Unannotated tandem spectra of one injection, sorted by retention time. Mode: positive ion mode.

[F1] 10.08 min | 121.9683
No.	质荷比	相对强度
1	105.069	1304
2	121.967	10000

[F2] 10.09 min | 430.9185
No.	质荷比	相对强度
1	80.950	656
2	90.977	2781
3	158.966	2375
4	162.997	625
5	204.152	469
6	226.952	10000
7	229.045	547
8	294.935	875
9	350.110	516
10	359.218	687
11	428.301	531
12	428.333	531
13	429.278	1172
14	429.314	797

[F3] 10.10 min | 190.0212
No.	质荷比	相对强度
1	87.976	5967
2	104.008	10000
3	105.007	1273
4	106.904	583
5	107.057	1035
6	121.965	557
7	133.063	557
8	137.101	743
9	147.012	1114
10	148.007	1167
11	148.084	583
12	173.084	637
13	173.112	822
14	188.111	610

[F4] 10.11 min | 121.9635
No.	质荷比	相对强度
1	107.058	1268
2	121.965	10000

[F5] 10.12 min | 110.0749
No.	质荷比	相对强度
1	82.064	724
2	110.071	10000

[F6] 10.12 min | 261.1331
No.	质荷比	相对强度
1	85.042	565
2	158.968	274
3	176.049	371
4	207.080	403
5	217.173	548
6	235.075	290
7	261.129	10000

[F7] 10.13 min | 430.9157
No.	质荷比	相对强度
1	90.977	4631
2	108.983	944
3	158.964	3540
4	169.047	797
5	222.975	885
6	226.954	10000
7	249.025	914
8	261.011	797
9	263.124	885
10	286.979	914
11	415.238	856
12	428.226	1504
13	429.279	2006
14	429.314	4778

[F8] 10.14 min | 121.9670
No.	质荷比	相对强度
1	80.050	1860
2	81.041	2325
3	121.966	10000

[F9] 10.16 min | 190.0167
No.	质荷比	相对强度
1	82.022	579
2	87.978	4258
3	104.007	10000
4	109.040	806
5	126.020	554
6	130.032	731
7	145.086	630
8	147.015	2695
9	147.042	605
10	147.935	479
11	151.081	554
12	162.074	554
13	163.125	504
14	171.096	756

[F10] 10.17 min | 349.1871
No.	质荷比	相对强度
1	80.938	391
2	151.017	483
3	191.012	506
4	193.081	414
5	203.031	598
6	252.091	529
7	262.947	460
8	265.121	782
9	280.118	621
10	281.886	460
11	289.093	414
12	319.130	414
13	347.168	1586
14	349.185	10000

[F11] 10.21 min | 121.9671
No.	质荷比	相对强度
1	82.065	452
2	121.966	10000

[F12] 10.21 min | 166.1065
No.	质荷比	相对强度
1	83.059	449
2	84.052	353
3	107.049	449
4	123.087	602
5	124.059	487
6	124.087	10000
7	125.068	840
8	125.080	1003

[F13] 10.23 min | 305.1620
No.	质荷比	相对强度
1	91.054	1068
2	100.117	575
3	127.067	640
4	151.014	804
5	168.037	1807
6	170.033	788
7	173.033	460
8	190.021	2118
9	212.234	1904
10	246.221	378
11	258.017	854
12	261.222	493
13	303.140	1445
14	305.159	10000

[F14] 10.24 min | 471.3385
No.	质荷比	相对强度
1	151.012	572
2	201.048	618
3	205.109	572
4	216.922	824
5	226.953	824
6	233.027	1510
7	234.014	595
8	324.255	572
9	404.972	847
10	427.301	663
11	468.318	618
12	468.955	595
13	469.414	572
14	471.332	10000

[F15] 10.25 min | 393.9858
No.	质荷比	相对强度
1	90.977	8013
2	152.000	1713
3	156.966	1326
4	158.962	6353
5	170.032	1988
6	189.018	1933
7	190.016	2210
8	190.971	1326
9	195.117	1547
10	223.958	1658
11	226.948	10000
12	259.004	1382
13	347.159	2265
14	392.264	1988

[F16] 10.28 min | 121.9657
No.	质荷比	相对强度
1	105.068	894
2	121.968	10000

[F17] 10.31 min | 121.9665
No.	质荷比	相对强度
1	83.060	1492
2	95.060	1160
3	106.070	1824
4	121.967	10000

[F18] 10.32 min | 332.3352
No.	质荷比	相对强度
1	91.053	1471
2	140.069	823
3	148.088	549
4	163.005	923
5	165.114	723
6	198.013	648
7	207.122	524
8	226.963	898
9	230.982	524
10	240.267	773
11	265.068	449
12	265.136	449
13	330.163	898
14	332.331	10000

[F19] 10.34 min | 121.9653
No.	质荷比	相对强度
1	121.074	881
2	121.090	1257
3	121.967	10000
4	122.071	1132
5	122.095	786

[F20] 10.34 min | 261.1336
No.	质荷比	相对强度
1	126.030	1126
2	137.107	405
3	165.087	496
4	175.993	563
5	177.151	766
6	202.094	563
7	216.033	473
8	217.071	360
9	261.131	10000

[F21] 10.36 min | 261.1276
No.	质荷比	相对强度
1	90.976	1168
2	121.101	681
3	164.116	331
4	176.120	564
5	218.164	331
6	220.094	486
7	220.137	428
8	246.151	525
9	261.132	10000

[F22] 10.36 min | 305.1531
No.	质荷比	相对强度
1	90.978	2500
2	104.007	3715
3	149.016	2122
4	151.009	5458
5	154.079	2425
6	168.037	2652
7	169.031	2273
8	190.019	10000
9	212.238	5154
10	215.006	2045
11	218.989	2122
12	219.024	2122
13	303.142	5304
14	303.333	2500

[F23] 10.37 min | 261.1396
No.	质荷比	相对强度
1	80.977	4390
2	90.977	6342
3	124.074	10000
4	124.088	6831
5	126.026	6099
6	216.107	4879
7	220.107	5610
8	233.076	5610
9	245.158	6342
10	252.907	6831

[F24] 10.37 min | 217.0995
No.	质荷比	相对强度
1	80.948	4050
2	87.975	550
3	90.974	2625
4	136.064	825
5	142.901	475
6	143.074	550
7	149.028	425
8	173.105	575
9	173.985	600
10	179.142	400
11	215.259	500
12	217.103	10000

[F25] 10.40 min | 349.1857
No.	质荷比	相对强度
1	82.935	755
2	167.082	629
3	260.884	692
4	268.065	692
5	284.095	881
6	292.193	1038
7	308.158	818
8	347.146	503
9	347.180	629
10	349.184	10000

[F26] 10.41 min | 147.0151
No.	质荷比	相对强度
1	121.965	1263
2	123.965	10000
3	124.967	524
4	133.958	2854
5	134.956	374

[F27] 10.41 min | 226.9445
No.	质荷比	相对强度
1	90.977	10000
2	158.964	4990

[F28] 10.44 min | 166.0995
No.	质荷比	相对强度
1	83.061	588
2	96.085	253
3	123.961	235
4	124.087	7393
5	125.082	1077
6	126.092	317
7	140.830	380
8	148.084	751
9	150.064	416
10	166.099	10000

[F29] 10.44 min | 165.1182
No.	质荷比	相对强度
1	83.062	683
2	122.066	1229
3	123.085	710
4	124.088	10000
5	125.073	1038
6	125.093	956
7	138.102	519
8	148.057	765
9	148.087	2213

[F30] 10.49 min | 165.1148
No.	质荷比	相对强度
1	81.041	640
2	83.060	1549
3	84.045	434
4	108.003	599
5	123.068	517
6	123.089	517
7	124.087	10000
8	139.086	537
9	145.075	475
10	146.064	579
11	147.086	496
12	148.086	1157
13	149.072	517
14	165.114	7622

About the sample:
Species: Homo sapiens
Instrument: maXis impact HD
Sample: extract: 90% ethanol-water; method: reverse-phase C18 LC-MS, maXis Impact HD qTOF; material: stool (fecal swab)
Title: American Gut Phase 1 - Metabolomics
